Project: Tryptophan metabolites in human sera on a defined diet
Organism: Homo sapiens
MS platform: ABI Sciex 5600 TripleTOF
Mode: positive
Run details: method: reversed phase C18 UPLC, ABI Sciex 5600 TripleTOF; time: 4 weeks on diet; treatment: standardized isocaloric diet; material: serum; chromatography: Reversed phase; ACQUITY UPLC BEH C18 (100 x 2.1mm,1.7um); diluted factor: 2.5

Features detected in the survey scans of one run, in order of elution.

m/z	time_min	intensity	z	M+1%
126.981	8.36	1.9e2	-	-
127.088	8.36	1.8e2	-	-
111.126	8.36	1.7e2	-	-
235.157	8.36	1.6e2	-	-
165.107	8.36	1.5e2	-	-
207.159	8.36	1.5e2	-	-
70.996	8.36	1.3e2	-	-
359.241	8.36	1.0e2	-	-
68.998	8.36	8.7e1	-	-
101.067	8.36	5.5e1	-	-
256.218	8.40	3.9e2	-	-
141.002	8.40	1.1e2	-	-
91.512	8.40	5.6e1	-	-
96.051	8.40	5.2e1	-	-
182.978	8.40	5.0e1	-	-
56.015	8.40	4.4e1	-	-
172.993	8.44	1.6e2	-	-
211.118	8.44	1.4e2	-	-
181.103	8.44	1.1e2	-	-
301.176	8.44	8.6e1	-	-
171.165	8.44	7.6e1	-	-
72.085	8.44	5.9e1	-	-
165.145	8.44	5.4e1	-	-
194.136	8.47	4.3e2	-	-
110.017	8.47	8.1e1	-	-
103.964	8.47	6.7e1	-	-
251.152	8.51	4.5e2	-	-
239.187	8.51	1.2e2	-	-
277.171	8.55	6.4e1	-	-
142.100	8.55	5.8e1	-	-
269.202	8.59	2.3e2	-	-
210.137	8.59	7.0e1	-	-
301.103	8.63	7.6e2	-	-
226.992	8.63	3.9e2	-	-
129.064	8.63	9.5e1	-	-
199.114	8.63	7.4e1	-	-
101.068	8.66	7.3e1	-	-
234.170	8.70	6.4e2	-	-
212.186	8.70	4.2e2	-	-
155.121	8.74	7.4e2	-	-
121.111	8.74	3.8e2	-	-
255.148	8.74	3.6e2	-	-
215.149	8.74	2.4e2	-	-
353.293	8.74	1.7e2	-	-
282.198	8.74	1.3e2	-	-
167.122	8.74	1.1e2	-	-
323.182	8.74	6.8e1	-	-
281.085	8.74	6.2e1	-	-
186.241	8.74	5.6e1	-	-
174.096	8.74	5.0e1	-	-
299.174	8.78	4.0e2	-	-
215.082	8.78	3.4e2	-	-
375.275	8.78	2.9e2	-	-
221.138	8.78	2.5e2	-	-
234.117	8.78	1.6e2	-	-
150.141	8.78	1.0e2	-	-
223.120	8.78	9.7e1	-	-
355.150	8.78	9.4e1	-	-
153.105	8.82	7.5e2	-	-
107.094	8.82	5.1e2	-	-
135.092	8.82	4.1e2	-	-
143.119	8.82	3.6e2	-	-
139.018	8.82	2.8e2	-	-
193.142	8.82	2.8e2	-	-
371.142	8.82	1.1e2	-	-
464.245	8.86	7.5e2	1	37
233.177	8.86	1.4e2	-	-
200.099	8.86	5.7e1	-	-
209.136	8.89	3.8e2	-	-
315.214	8.89	3.6e2	-	-
169.138	8.89	2.3e2	-	-
179.124	8.89	2.2e2	-	-
237.135	8.89	2.1e2	-	-
170.135	8.89	2.1e2	-	-
197.138	8.89	2.0e2	-	-
133.114	8.89	1.6e2	-	-
203.073	8.89	1.4e2	-	-
370.399	8.89	8.4e1	-	-
172.149	8.97	4.3e2	-	-
235.193	8.97	2.3e2	-	-
115.973	9.01	4.0e2	-	-
355.300	9.01	2.2e2	-	-
252.128	9.01	1.8e2	-	-
208.965	9.01	1.8e2	-	-
397.324	9.01	1.4e2	-	-
234.006	9.01	1.4e2	-	-
145.968	9.01	1.4e2	-	-
253.207	9.01	1.4e2	-	-
268.131	9.01	1.1e2	-	-
93.077	9.01	1.1e2	-	-
167.123	9.01	1.1e2	-	-
120.092	9.01	1.1e2	-	-
151.089	9.01	1.0e2	-	-
84.951	9.01	9.6e1	-	-
157.099	9.01	8.7e1	-	-
160.976	9.01	7.9e1	-	-
98.067	9.01	7.7e1	-	-
161.113	9.01	7.3e1	-	-
56.014	9.01	3.9e1	-	-
95.093	9.05	5.2e2	-	-
